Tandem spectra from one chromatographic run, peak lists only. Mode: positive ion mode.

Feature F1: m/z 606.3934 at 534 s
177.1127,"0.05";
365.1020,"0.05";
395.2719,"0.05";
603.4360,"0.07";
606.3973,"1.00"

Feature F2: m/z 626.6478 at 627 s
365.1091,"0.04";
394.9687,"0.06";
478.9961,"0.06";
541.0107,"0.12";
542.0129,"0.05";
559.0166,"0.07";
622.0248,"0.05";
623.0324,"1.00";
624.0340,"0.66";
625.0363,"0.05"

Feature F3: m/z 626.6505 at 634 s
365.1127,"0.06";
415.9756,"0.05";
477.9915,"0.06";
541.0125,"0.14";
542.0120,"0.06";
559.0184,"0.06";
622.0243,"0.06";
623.0318,"1.00";
624.0331,"0.64";
625.0352,"0.09"

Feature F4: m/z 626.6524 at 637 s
365.1093,"0.07";
393.9685,"0.05";
477.9926,"0.07";
541.0054,"0.12";
542.0089,"0.07";
559.0164,"0.12";
622.0259,"0.06";
623.0319,"1.00";
624.0314,"0.78";
625.0350,"0.09"

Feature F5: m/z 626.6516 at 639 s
190.9021,"0.05";
477.9877,"0.08";
478.9952,"0.05";
540.0045,"0.05";
541.0087,"0.14";
559.0214,"0.06";
622.0335,"0.06";
623.0323,"1.00";
624.0336,"0.72";
625.0355,"0.05"

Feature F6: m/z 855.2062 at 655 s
285.0084,"0.06";
299.0605,"0.14";
301.0614,"0.08";
355.0707,"0.17";
356.0708,"0.19";
357.0712,"0.17";
359.0305,"0.11";
365.1080,"0.10";
431.0909,"0.09";
855.2067,"1.00"

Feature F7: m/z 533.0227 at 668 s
282.2786,"0.03";
354.8127,"0.04";
365.1060,"1.00";
366.1057,"0.18";
367.1085,"0.04";
426.7983,"0.04";
489.8078,"0.03";
531.4851,"0.52"

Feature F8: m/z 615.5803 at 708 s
365.1101,"0.11";
615.5806,"1.00"

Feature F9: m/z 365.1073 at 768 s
87.9776,"0.10";
152.9675,"0.07";
173.9924,"0.06";
347.0978,"0.04";
365.1063,"1.00"

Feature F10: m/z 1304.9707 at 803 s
622.0294,"0.06";
681.9503,"0.03";
701.9593,"1.00";
702.9654,"0.11";
703.9596,"0.54";
704.9387,"0.03";
711.9550,"0.12";
764.4014,"0.03";
1304.9819,"0.16"

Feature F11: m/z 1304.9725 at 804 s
602.0241,"0.03";
622.0289,"0.07";
683.9519,"0.03";
701.9600,"1.00";
702.9633,"0.16";
703.9577,"0.48";
704.9669,"0.06";
711.9595,"0.08";
713.9595,"0.03";
1304.9741,"0.17"

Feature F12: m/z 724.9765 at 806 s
266.9067,"0.06";
582.0181,"0.07";
602.0149,"0.05";
622.0222,"0.06";
681.9562,"0.12";
683.9482,"0.08";
701.9612,"1.00";
702.9629,"0.14";
703.9561,"0.46";
711.9633,"0.05"

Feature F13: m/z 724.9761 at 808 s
582.0189,"0.05";
622.0268,"0.08";
681.9607,"0.09";
701.9609,"1.00";
702.9653,"0.15";
703.9583,"0.46";
704.9634,"0.09";
711.9595,"0.13";
724.9821,"0.06"

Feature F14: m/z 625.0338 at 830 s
393.9706,"0.03";
413.9779,"0.02";
415.9726,"0.02";
455.9868,"0.02";
475.9930,"0.03";
477.9895,"0.05";
540.0049,"0.12";
558.0167,"0.05";
622.0286,"1.00";
623.0315,"0.18"

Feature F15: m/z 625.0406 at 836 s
393.9712,"0.03";
413.9766,"0.02";
455.9875,"0.03";
475.9928,"0.03";
477.9895,"0.05";
540.0057,"0.12";
541.0086,"0.02";
558.0177,"0.04";
622.0288,"1.00";
623.0315,"0.18"

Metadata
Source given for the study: food metagenome
MS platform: maXis
Extract: ethanol
Method: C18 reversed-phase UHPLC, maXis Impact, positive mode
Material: yogurt
Dataset: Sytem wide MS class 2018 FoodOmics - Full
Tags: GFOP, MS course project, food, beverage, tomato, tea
